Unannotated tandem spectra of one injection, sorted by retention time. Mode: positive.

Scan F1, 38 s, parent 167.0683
- High [30-100%]: 84.9599
- Mid [5-30%]: 102.9704; 105.0336; 120.0809; 120.9809; 143.9970; 167.0685
- Low [0-5%]: 79.0546; 85.0649; 87.0442; 89.0599; 93.0700; 107.0493; 107.0856; 108.0448; 109.0647; 116.9663; 121.0651; 121.1010; 122.0603; 124.0757; 124.0868; 125.0596; 125.9865; 126.0550; 140.0706; 149.0126; 149.0600; 151.0967

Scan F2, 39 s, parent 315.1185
- High [30-100%]: 149.0599
- Mid [5-30%]: 105.0336; 150.0633

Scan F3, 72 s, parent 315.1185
- High [30-100%]: 149.0598
- Mid [5-30%]: 105.0336; 150.0632

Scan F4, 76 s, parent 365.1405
- High [30-100%]: 55.9043; 56.0187; 57.0704; 58.9245; 73.0099; 88.9564; 206.9045

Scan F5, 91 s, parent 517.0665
- High [30-100%]: 343.9985; 345.0035
- Mid [5-30%]: 120.1486; 124.8470; 140.0680; 264.9795; 265.9847; 362.0082; 476.0330

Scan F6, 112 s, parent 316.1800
- High [30-100%]: 149.0598
- Mid [5-30%]: 95.0492; 99.0440; 105.0336; 150.0631; 243.0539; 316.1765
- Low [0-5%]: 81.0700; 97.0648; 102.0913; 109.0649; 123.0804; 137.0597; 151.0757; 153.0910; 155.0705; 165.0546; 165.0911; 261.0641; 263.1276; 281.1382

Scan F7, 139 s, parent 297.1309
- High [30-100%]: 297.1301
- Mid [5-30%]: 70.0655; 71.0495; 74.0967; 81.0700; 85.0649; 87.0442; 93.0699; 95.0492; 95.0856; 97.0649; 99.0442; 101.0599; 107.0855; 109.0648; 109.1012; 111.0805; 112.0871; 119.0855; 121.1013; 123.0803; 125.0598; 125.0961; 127.0751; 135.0804; 137.0961; 145.1013; 149.0959; 153.0910; 173.0959; 195.1016; 219.1381; 237.1108; 243.1377; 261.1485; 279.1606

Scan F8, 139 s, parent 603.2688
- High [30-100%]: 245.0695; 263.0799; 415.1639
- Mid [5-30%]: 227.0589; 246.0729; 416.1673
- Low [0-5%]: 264.0829; 268.0856

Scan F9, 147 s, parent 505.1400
- High [30-100%]: 197.0121; 267.0537; 295.0483
- Mid [5-30%]: 179.0015; 215.0229; 268.0573; 285.0641; 296.0518; 311.0804; 313.0591
- Low [0-5%]: 95.0492; 99.0438; 149.0596; 160.9913; 163.0280; 181.0498; 198.0157; 233.0784; 249.0428; 459.1311

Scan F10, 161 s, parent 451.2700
- High [30-100%]: 451.2762
- Mid [5-30%]: 81.0700; 85.0649; 93.0701; 95.0856; 97.0650; 99.0442; 107.0857; 109.0647; 111.0803; 123.0804; 125.0961; 133.1012; 149.0960; 151.0755; 153.0905; 165.0914; 189.1120; 227.1277; 245.1384; 309.1305; 335.1452; 335.1829; 433.2604
- Low [0-5%]: 89.0595; 95.0491; 97.1011; 109.1009; 117.0701; 121.1014; 141.0909; 175.1115; 183.1014; 249.1458; 251.1259; 393.2260

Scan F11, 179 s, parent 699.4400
- High [30-100%]: 369.1945
- Mid [5-30%]: 229.0749; 247.0852; 269.1061; 333.1738; 351.1830; 370.1969; 387.2057
- Low [0-5%]: 140.0678; 353.2295; 388.2091

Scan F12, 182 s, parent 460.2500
- High [30-100%]: 59.0496; 71.0495; 81.0701; 83.0493; 89.0597; 93.0699; 95.0491; 95.0856; 97.0648; 97.1012; 99.0441; 107.0855; 109.0651; 109.1012; 111.0803; 119.0855; 121.1011; 123.0805; 125.0961; 133.1013; 135.0805; 137.0961; 143.1070; 149.0962; 153.0912; 163.1118; 165.0909; 181.1227; 191.1061; 199.0964; 209.1163; 213.1119; 227.1278; 283.1537; 425.2080
- Mid [5-30%]: 135.1166

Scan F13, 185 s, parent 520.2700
- High [30-100%]: 55.0547; 59.0497; 71.0494; 81.0701; 83.0492; 83.0857; 89.0597; 93.0701; 95.0491; 95.0855; 97.0648; 97.1012; 99.0441; 107.0852; 109.0648; 109.1012; 111.0804; 119.0853; 121.1012; 123.0803; 125.0960; 133.1015; 135.0805; 137.0959; 141.0910; 145.1011; 147.1166; 149.0963; 153.0910; 159.1167; 163.1118; 165.0907; 175.1119; 189.1116; 227.1272; 245.1384

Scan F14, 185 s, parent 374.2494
- High [30-100%]: 71.0495; 81.0700; 93.0699; 95.0492; 95.0856; 97.1014; 99.0441; 99.0805; 105.0698; 107.0856; 109.0649; 109.1012; 111.0805; 113.0599; 119.0856; 121.1012; 123.0806; 125.0962; 133.1013; 135.0806; 137.0960; 141.0910; 147.1166; 149.0961; 151.0754; 151.1121; 163.0755; 169.0861; 183.1016; 189.1121; 275.1999; 293.2106; 303.1953; 309.2576; 321.2053; 355.2649

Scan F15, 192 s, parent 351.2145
- High [30-100%]: 351.2148
- Low [0-5%]: 67.0547; 70.0655; 71.0494; 81.0701; 93.0700; 95.0857; 97.0648; 99.0441; 99.0804; 107.0854; 109.0649; 109.1012; 116.0706; 119.0855; 121.1011; 123.0805; 125.0962; 133.1011; 135.0802; 135.1168; 145.1011; 147.1170; 149.0602; 149.0961; 157.1013; 159.1171; 163.1119; 165.0896; 183.1014; 195.1378; 223.1322; 253.1953; 306.2062; 333.2053; 334.2048

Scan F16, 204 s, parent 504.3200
- High [30-100%]: 59.0497; 71.0494; 81.0702; 83.0493; 83.0858; 85.0649; 93.0699; 95.0492; 95.0855; 97.0649; 97.1013; 99.0442; 99.0803; 105.0700; 107.0856; 109.0649; 109.1011; 111.0805; 119.0855; 121.1013; 123.0806; 123.1169; 125.0962; 127.0756; 133.1014; 135.0806; 135.1169; 149.0966; 153.0909; 163.1125; 165.0910; 227.1274; 245.1381; 283.1530; 447.3471; 469.2792

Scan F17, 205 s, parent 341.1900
- High [30-100%]: 71.0859; 81.0701; 93.0700; 95.0856; 99.0440; 99.0805; 107.0856; 121.1012; 125.0961; 133.1011; 135.0804; 149.0596; 153.0909; 161.0962; 189.0908; 189.1119; 191.1066; 289.1794; 307.1902; 341.1936
- Mid [5-30%]: 67.0545; 83.0857; 85.0648; 87.0442; 97.1013; 109.1013; 119.0854; 123.0803; 137.0961; 149.0964; 151.1118; 179.1068; 181.1227; 207.1017; 207.1384; 225.1125

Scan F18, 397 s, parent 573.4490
- High [30-100%]: 233.1149
- Mid [5-30%]: 234.1179; 573.4494
- Low [0-5%]: 264.2680; 265.2720

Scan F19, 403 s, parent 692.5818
- High [30-100%]: 692.5832
- Low [0-5%]: 76.0928; 372.1078; 436.7463; 496.3523

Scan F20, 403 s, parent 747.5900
- High [30-100%]: 351.2148
- Mid [5-30%]: 95.0858; 352.2168; 747.5904
- Low [0-5%]: 71.0863; 81.0701; 121.1013; 126.0345; 147.1169; 179.8169; 183.8065; 184.0727; 299.9013; 467.4286; 719.7278

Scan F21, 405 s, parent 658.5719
- High [30-100%]: 658.5739
- Mid [5-30%]: 60.0448; 81.0698; 170.8568; 317.1726; 433.0044

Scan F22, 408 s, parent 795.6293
- High [30-100%]: 795.6281
- Mid [5-30%]: 57.0340; 59.0497; 59.0608; 64.0364; 71.0858; 81.0699; 95.0853; 101.0709; 110.8765; 147.1157; 168.1558; 260.2381; 264.2680; 654.3555

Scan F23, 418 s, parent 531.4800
- High [30-100%]: 531.4865
- Mid [5-30%]: 90.9766; 262.2524
- Low [0-5%]: 104.9583; 120.1015; 141.1300; 158.9641; 226.9509; 387.8578; 474.1285

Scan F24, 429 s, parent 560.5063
- High [30-100%]: 560.5052
- Low [0-5%]: 53.9775; 75.0302; 101.0707; 141.9881; 223.0408; 396.4702

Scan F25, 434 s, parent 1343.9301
- High [30-100%]: 439.2032; 495.2647; 496.2685; 551.3251; 607.3969; 663.4497; 664.4558
- Mid [5-30%]: 57.0703; 60.0529; 68.9033; 95.0790; 157.0842; 196.1617; 327.0761; 383.1402; 440.2078; 552.3329; 606.2900; 608.3981; 705.4624
- Low [0-5%]: 51.9004

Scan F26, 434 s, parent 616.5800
- High [30-100%]: 616.5761
- Mid [5-30%]: 59.0495; 115.0750; 264.2683; 275.1631
- Low [0-5%]: 68.9469; 70.0157; 73.0290; 86.0298; 87.0442; 91.9241; 117.0910; 228.2595

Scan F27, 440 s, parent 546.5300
- High [30-100%]: 262.2529
- Mid [5-30%]: 94.0652; 263.2564; 280.2630
- Low [0-5%]: 57.0704; 67.0546; 81.0697; 83.0857; 119.0857; 205.7655; 250.2528; 255.2309; 264.2675; 424.8989; 483.8543; 498.4140

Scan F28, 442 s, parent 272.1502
- High [30-100%]: 230.1404; 272.1505
- Mid [5-30%]: 162.9974; 231.1238; 232.0693
- Low [0-5%]: 87.9765; 90.9767; 124.0870; 135.0036; 148.0869; 149.0709; 189.1138; 190.0975; 214.0975; 231.1437; 232.1270; 254.2481

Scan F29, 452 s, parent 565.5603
- High [30-100%]: 281.2939; 282.2785; 310.3095
- Mid [5-30%]: 90.9768; 158.9642; 226.9520; 264.2677; 283.2817; 299.3047; 309.3261; 311.3133; 327.3369; 548.5393; 565.5681
- Low [0-5%]: 81.0701; 95.0858; 101.0714; 203.7758; 284.2961

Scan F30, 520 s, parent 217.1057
- High [30-100%]: 149.0122; 177.0070; 217.1053
- Mid [5-30%]: 105.0336; 111.0438; 129.0543; 131.0017; 155.0705; 157.0260; 167.0222; 173.0815; 183.1013; 194.9436; 195.0179
- Low [0-5%]: 56.9653; 69.0703; 79.0546; 83.0494; 83.0857; 89.0599; 97.1012; 112.9911; 123.1094; 125.0956; 128.9507; 165.9101; 172.0283; 176.9719; 193.9484; 200.1276

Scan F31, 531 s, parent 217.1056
- High [30-100%]: 149.0122; 177.0070; 217.1051
- Mid [5-30%]: 111.0440; 131.0017; 155.0701; 157.0266; 167.0224; 173.0809; 194.9433; 195.0179
- Low [0-5%]: 56.9651; 83.0490; 83.0859; 84.9599; 85.0655; 89.0595; 101.0595; 105.0337; 113.0059; 129.0544; 153.0906; 176.9719; 183.1011

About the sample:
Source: Homo sapiens
Instrument: Q Exactive
Sample: time: day 1; method: C18 reverse phase, positive ESI, Q Exactive; material: feces; extract: ethanol-water (9:1)
